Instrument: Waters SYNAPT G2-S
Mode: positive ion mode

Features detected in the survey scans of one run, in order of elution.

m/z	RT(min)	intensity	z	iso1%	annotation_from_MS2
146.060	1.99	1.3e5	-	-
121.029	1.99	1.1e5	-	-
190.050	1.99	9.4e4	-	-
316.175	1.99	7.5e4	-	-
118.065	1.99	3.4e4	-	-
134.060	1.99	2.3e4	-	-
302.196	1.99	1.9e4	-	-
205.097	1.99	1.7e4	-	-
123.044	1.99	1.5e4	-	-
143.072	1.99	1.4e4	-	-
360.201	1.99	1.2e4	-	-
209.128	1.99	1.0e4	-	-
111.044	1.99	9.0e3	-	-
213.123	1.99	8.4e3	-	-
139.039	1.99	8.4e3	-	-
326.159	1.99	6.9e3	-	-
145.085	1.99	4.9e3	-	-
115.054	1.99	4.4e3	-	-
344.206	1.99	4.2e3	-	-
198.112	1.99	3.6e3	-	-
160.076	1.99	3.1e3	-	-
211.108	1.99	2.8e3	-	-
125.060	1.99	2.3e3	-	-
195.076	1.99	2.3e3	-	-
210.112	1.99	2.2e3	-	-
171.064	1.99	2.2e3	-	-
313.085	2.05	8.3e5	-	-
335.067	2.05	7.8e5	-	-
208.043	2.05	5.1e5	1	9
295.074	2.05	1.7e5	-	-
271.074	2.05	1.6e5	-	-
166.032	2.05	1.4e5	1	8
225.069	2.05	9.6e4	-	-
147.044	2.05	8.6e4	-	-
140.017	2.05	4.4e4	-	-
162.055	2.05	4.0e4	1	11
253.064	2.05	4.0e4	-	-
182.027	2.05	2.2e4	1	10
211.057	2.05	2.2e4	-	-
122.060	2.05	1.3e4	-	-
288.180	2.05	8.3e3	-	-
169.133	2.05	7.1e3	-	-
309.142	2.05	6.9e3	-	-
395.094	2.05	6.9e3	-	-
185.080	2.05	5.8e3	-	-
164.071	2.05	4.9e3	-	-
194.081	2.05	4.6e3	-	-
427.157	2.05	4.2e3	-	-
269.149	2.05	3.8e3	-	-
261.123	2.05	3.8e3	-	-
325.088	2.05	2.8e3	-	-
407.094	2.13	1.1e4	-	-
165.055	2.13	1.0e4	-	-
197.129	2.13	8.4e3	-	-
137.060	2.13	8.3e3	-	-
227.139	2.13	6.2e3	-	-
423.126	2.13	4.9e3	-	-
224.037	2.13	4.4e3	-	-
209.080	2.13	3.5e3	-	-
195.064	2.13	3.4e3	-	-
192.066	2.13	3.1e3	-	-
103.039	2.13	2.4e3	-	-
236.092	2.13	2.3e3	-	-
193.049	2.13	2.2e3	-	-
327.140	2.13	2.1e3	-	-
211.094	2.13	2.0e3	-	-
310.165	2.19	4.2e5	-	-
340.175	2.19	9.1e4	-	-
399.126	2.19	3.2e4	-	-
149.060	2.19	1.3e4	-	-
133.086	2.19	1.1e4	-	-
199.021	2.19	1.0e4	-	-
179.070	2.19	9.6e3	-	-
177.112	2.19	8.7e3	-	-
393.078	2.19	7.6e3	-	-
251.091	2.19	7.2e3	-	-
109.029	2.19	6.8e3	-	-
231.062	2.19	6.2e3	-	-
225.124	2.19	6.1e3	-	-
183.065	2.19	5.8e3	-	-
387.162	2.19	5.0e3	-	-
325.126	2.19	3.3e3	-	-
214.087	2.19	3.1e3	-	-
225.075	2.19	3.0e3	-	-
131.050	2.19	2.9e3	-	-
234.076	2.19	2.8e3	-	-
407.186	2.19	2.6e3	-	-
163.075	2.19	2.6e3	-	-
219.063	2.19	2.1e3	-	-
130.050	2.28	1.4e6	-	-
265.118	2.28	8.5e5	-	-	C13H16N2O4 [M+H]+
248.092	2.28	2.4e5	-	-
136.076	2.28	1.9e5	-	-
129.066	2.28	1.7e5	-	-
247.108	2.28	1.4e5	-	-
147.077	2.28	9.2e4	-	-
219.113	2.28	4.3e4	-	-
220.097	2.28	3.0e4	-	-
263.139	2.28	1.3e4	-	-
267.122	2.28	1.1e4	-	-
243.134	2.28	5.7e3	-	-
202.086	2.28	4.8e3	-	-
401.140	2.28	4.1e3	-	-
207.065	2.28	4.0e3	-	-
118.066	2.34	4.8e5	1	7
105.034	2.34	1.2e5	-	-
451.214	2.34	1.1e5	-	-
177.055	2.34	5.2e4	1	11
145.029	2.34	2.7e4	-	-
330.191	2.34	2.4e4	-	-
123.044	2.34	1.9e4	-	-
279.133	2.34	1.5e4	-	-
241.105	2.34	1.2e4	-	-
425.177	2.34	1.1e4	-	-
251.139	2.34	1.1e4	-	-
237.123	2.34	1.0e4	-	-
180.066	2.34	7.6e3	-	-
350.086	2.34	6.6e3	-	-
300.180	2.34	5.4e3	-	-
258.170	2.34	5.1e3	-	-
264.086	2.34	3.9e3	-	-
385.111	2.34	3.3e3	-	-
397.110	2.34	3.2e3	-	-
311.145	2.34	2.6e3	-	-
341.106	2.34	2.4e3	-	-
290.196	2.34	2.2e3	-	-
425.141	2.34	2.1e3	-	-
130.066	2.42	6.1e4	-	-
281.099	2.42	1.2e4	-	-
158.060	2.42	1.2e4	-	-
342.190	2.42	9.4e3	-	-
229.104	2.42	8.1e3	-	-
285.130	2.42	7.3e3	-	-
326.196	2.42	4.6e3	-	-
339.104	2.42	4.4e3	-	-
165.091	2.42	3.6e3	-	-
179.106	2.42	3.3e3	-	-
183.101	2.42	3.2e3	-	-
167.070	2.42	2.5e3	-	-
133.102	2.42	2.0e3	-	-
283.115	2.48	8.8e4	-	-
204.063	2.48	2.2e4	-	-
316.211	2.48	1.7e4	1	20
121.029	2.48	1.1e4	-	-
225.110	2.48	9.5e3	-	-
107.049	2.48	7.4e3	-	-
302.195	2.53	5.7e4	1	17
381.116	2.53	1.5e4	-	-
146.060	2.53	8.1e3	-	-
239.089	2.53	7.8e3	-	-
269.135	2.53	4.3e3	-	-
205.085	2.53	3.8e3	-	-
299.099	2.53	2.4e3	-	-
260.185	2.61	2.2e4	-	-
130.050	2.61	2.1e4	-	-
328.211	2.61	2.0e4	1	17
211.144	2.61	1.4e4	-	-
369.151	2.61	4.4e3	-	-
259.096	2.61	4.3e3	-	-
250.105	2.61	3.5e3	-	-
411.127	2.61	2.5e3	-	-
319.126	2.67	3.8e4	-	-
297.144	2.67	1.2e4	-	-
387.126	2.67	7.1e3	-	-
266.103	2.67	6.9e3	-	-
289.088	2.67	4.7e3	-	-
223.095	2.67	4.4e3	-	-
135.044	2.67	2.2e3	-	-
119.086	2.67	2.0e3	-	-
374.084	2.75	1.2e5	1	16
130.066	2.75	9.4e4	1	9
176.071	2.75	4.4e4	-	-	C10H10NO2+
232.985	2.75	2.2e4	-	-
237.073	2.75	1.9e4	-	-
199.021	2.75	1.7e4	-	-
105.034	2.75	1.1e4	-	-
218.080	2.75	3.1e3	-	-
109.065	2.75	2.0e3	-	-
230.078	2.81	3.2e4	-	-
285.184	2.81	1.3e4	-	-
121.029	2.81	8.2e3	-	-
151.076	2.81	5.1e3	-	-
193.086	2.81	3.9e3	-	-
206.079	2.81	3.8e3	-	-
373.147	2.81	2.7e3	-	-
249.110	2.81	2.2e3	-	-
397.109	2.89	1.1e4	-	-
383.131	2.89	7.0e3	1	24
221.079	2.89	6.9e3	-	-
307.115	2.89	3.2e3	-	-
235.095	2.89	3.2e3	-	-
297.112	2.89	2.0e3	-	-
344.206	2.95	5.0e4	1	19
208.095	2.95	3.5e4	-	-
296.149	2.95	1.5e4	-	-
399.126	2.95	7.9e3	-	-
291.131	2.95	4.8e3	-	-
227.125	2.95	4.7e3	-	-
359.129	2.95	2.9e3	-	-
265.105	2.95	2.8e3	-	-
295.151	2.95	2.1e3	-	-
209.080	2.95	2.0e3	-	-
239.089	3.01	1.8e4	-	-
483.146	3.01	9.2e3	-	-
197.081	3.01	8.4e3	-	-
316.211	3.01	6.9e3	-	-
207.101	3.01	3.6e3	-	-
225.110	3.01	2.7e3	-	-
302.142	3.09	4.5e3	-	-
399.165	3.09	3.1e3	-	-
421.147	3.09	2.8e3	-	-
469.168	3.09	2.3e3	-	-
191.070	3.15	4.9e4	-	-	C11H11O3+
345.152	3.15	1.4e4	-	-
163.076	3.15	5.2e3	-	-
209.115	3.15	3.8e3	-	-
427.157	3.23	9.1e3	1	19
120.081	3.23	6.3e3	-	-
463.157	3.23	6.1e3	1	14
387.161	3.23	3.2e3	-	-
247.133	3.23	2.7e3	-	-
147.044	3.23	2.6e3	-	-
229.122	3.23	2.3e3	-	-
272.186	3.28	2.7e4	1	14
330.227	3.28	1.5e4	1	17
327.104	3.28	9.0e3	-	-
188.071	3.28	4.6e3	-	-
177.055	3.28	3.8e3	-	-
130.066	3.28	3.1e3	-	-
273.167	3.28	2.6e3	-	-
213.112	3.28	2.6e3	-	-
165.091	3.36	2.2e4	-	-	C10H13O2+
284.185	3.36	9.7e3	1	19
385.146	3.36	7.3e3	1	21
287.146	3.36	5.9e3	-	-
137.096	3.36	2.4e3	-	-
277.105	3.36	2.1e3	-	-
221.078	3.42	1.3e4	-	-
181.086	3.42	1.1e4	-	-	C10H13O3+
135.081	3.42	6.6e3	-	-
153.091	3.42	5.8e3	-	-
135.044	3.42	5.7e3	1	16
243.060	3.42	3.9e3	-	-
203.070	3.42	3.6e3	-	-
411.198	3.48	3.0e3	-	-
332.243	3.56	2.6e4	1	18
462.232	3.56	7.4e3	1	25
115.055	3.56	5.1e3	-	-
130.050	3.56	2.9e3	-	-
188.071	3.56	2.6e3	-	-
471.219	3.62	1.3e4	-	-
151.076	3.62	3.6e3	-	-
305.136	3.62	2.5e3	-	-
394.197	3.62	2.2e3	-	-
483.146	3.70	3.8e4	1	22
344.243	3.70	3.1e4	-	-
302.196	3.70	2.8e4	-	-
130.066	3.70	2.6e4	-	-
267.122	3.70	1.9e4	-	-
328.211	3.70	7.7e3	-	-
207.101	3.70	6.7e3	-	-
307.115	3.70	6.0e3	-	-
249.112	3.70	5.4e3	-	-
165.055	3.70	4.0e3	-	-
499.116	3.70	3.6e3	-	-
231.101	3.70	2.7e3	-	-
149.096	3.70	2.4e3	-	-
173.079	3.70	2.4e3	-	-
497.125	3.70	2.4e3	-	-
203.106	3.70	2.0e3	-	-
481.130	3.75	5.1e3	-	-
383.130	3.75	3.8e3	1	20
358.222	3.75	3.4e3	-	-
473.198	3.75	2.5e3	-	-
131.050	3.83	1.7e4	-	-
103.055	3.83	1.1e4	-	-
425.143	3.83	7.7e3	1	22
233.117	3.83	7.1e3	-	-
137.060	3.83	4.5e3	-	-
407.132	3.83	3.9e3	1	22
189.091	3.83	2.7e3	-	-
251.126	3.83	2.7e3	-	-
215.106	3.83	2.3e3	-	-
443.153	3.83	2.2e3	-	-
185.115	3.89	1.7e4	-	-
274.201	3.89	7.9e3	-	-
342.227	3.89	6.6e3	-	-
354.227	3.89	2.7e3	-	-
199.180	3.95	2.7e3	-	-
265.105	4.08	3.0e3	-	-
358.222	4.08	2.8e3	-	-
239.139	4.16	1.6e4	-	-	C12H19N2O3+
197.081	4.16	7.7e3	-	-
197.130	4.16	4.3e3	-	-
451.193	4.16	3.7e3	-	-
287.200	4.22	3.0e3	-	-
397.146	4.22	2.5e3	-	-
130.065	4.30	7.2e4	-	-
519.218	4.30	4.5e4	-	-
285.185	4.30	1.8e4	-	-
176.070	4.30	1.7e4	-	-
315.128	4.30	9.5e3	-	-
328.212	4.30	7.2e3	-	-
267.120	4.30	4.1e3	-	-
199.148	4.30	2.4e3	-	-
293.147	4.36	1.7e5	1	13
271.165	4.36	9.9e4	1	14
369.151	4.36	3.7e4	1	19
130.050	4.36	2.0e4	-	-
254.139	4.36	1.3e4	-	-
129.066	4.36	1.0e4	-	-
125.096	4.36	7.8e3	-	-
409.182	4.36	4.4e3	1	17
311.148	4.36	3.5e3	-	-
385.145	4.36	3.1e3	-	-
209.115	4.36	3.0e3	-	-
391.133	4.36	2.4e3	-	-
429.172	4.42	8.9e4	1	18	C18H30NaO10+
509.161	4.42	9.8e3	-	-
445.140	4.42	8.2e3	-	-
149.133	4.42	7.1e3	-	-
221.076	4.42	7.1e3	-	-
223.073	4.42	6.8e3	-	-
253.140	4.42	5.4e3	-	-
203.070	4.42	4.7e3	-	-
451.153	4.42	4.2e3	-	-
195.138	4.42	3.3e3	-	-
371.168	4.42	3.1e3	-	-
177.128	4.42	2.4e3	-	-
233.153	4.50	2.1e3	-	-
354.227	4.55	2.8e3	-	-
227.126	4.55	2.7e3	-	-
271.205	4.55	2.4e3	-	-
286.201	4.63	9.3e3	1	16
285.184	4.63	8.6e3	-	-
333.130	4.63	5.9e3	-	-
533.234	4.63	3.7e3	-	-
293.136	4.63	2.2e3	-	-
291.120	4.63	2.1e3	-	-
407.167	4.63	2.1e3	-	-
328.211	4.69	4.9e3	1	21
411.162	4.77	7.6e3	-	-
121.065	4.77	5.7e3	-	-
163.076	4.77	3.3e3	-	-
330.227	4.88	4.2e4	1	18
165.091	4.88	3.7e3	-	-
537.230	4.88	3.6e3	-	-
457.203	4.88	3.1e3	-	-
267.121	4.96	1.9e4	-	-
449.177	4.96	9.1e3	-	-
151.076	4.96	3.5e3	-	-
209.117	4.96	3.0e3	-	-
430.330	4.96	2.5e3	-	-
349.089	4.96	2.4e3	-	-
385.145	5.02	3.1e3	-	-
297.167	5.02	2.6e3	-	-
450.175	5.10	3.9e4	-	-	C22H28NO9+
137.988	5.15	2.9e3	-	-
233.078	5.15	2.4e3	-	-
271.206	5.15	2.0e3	-	-
286.201	5.23	1.5e6	1	14
227.128	5.23	4.6e4	-	-
308.182	5.23	1.0e4	-	-
249.109	5.23	9.2e3	-	-
407.163	5.23	6.3e3	-	-
195.912	5.29	3.0e3	1	12
223.094	5.29	2.0e3	-	-
497.141	5.35	1.1e4	1	30
281.117	5.35	8.4e3	-	-
299.127	5.35	4.7e3	-	-
133.065	5.35	3.0e3	-	-
263.106	5.35	2.7e3	-	-
199.021	5.35	2.3e3	-	-
463.156	5.43	1.2e5	1	20
151.076	5.43	4.5e4	-	-
247.132	5.43	1.5e4	-	-
265.143	5.43	9.2e3	-	-
330.227	5.43	8.4e3	-	-
229.122	5.43	5.1e3	-	-
115.054	5.43	3.7e3	-	-
123.081	5.43	3.4e3	-	-
175.075	5.43	3.0e3	-	-
113.964	5.43	2.5e3	-	-
203.107	5.43	2.3e3	-	-
345.188	5.62	2.8e3	-	-
286.201	5.70	3.6e4	-	-
269.135	5.70	2.2e3	-	-
328.211	5.76	1.3e4	-	-
267.121	5.81	4.9e3	-	-
331.227	5.89	3.2e4	1	21	C21H31O3+
565.261	5.89	2.7e4	-	-	C27H42NaO11+
285.185	5.89	2.3e4	-	-
450.175	5.89	1.4e4	-	-
298.201	5.89	1.3e4	-	-
341.120	5.89	7.9e3	-	-
199.148	5.89	3.7e3	-	-
159.117	5.89	3.3e3	-	-
314.221	5.89	3.1e3	-	-
143.086	5.89	2.8e3	-	-
259.093	5.89	2.7e3	-	-
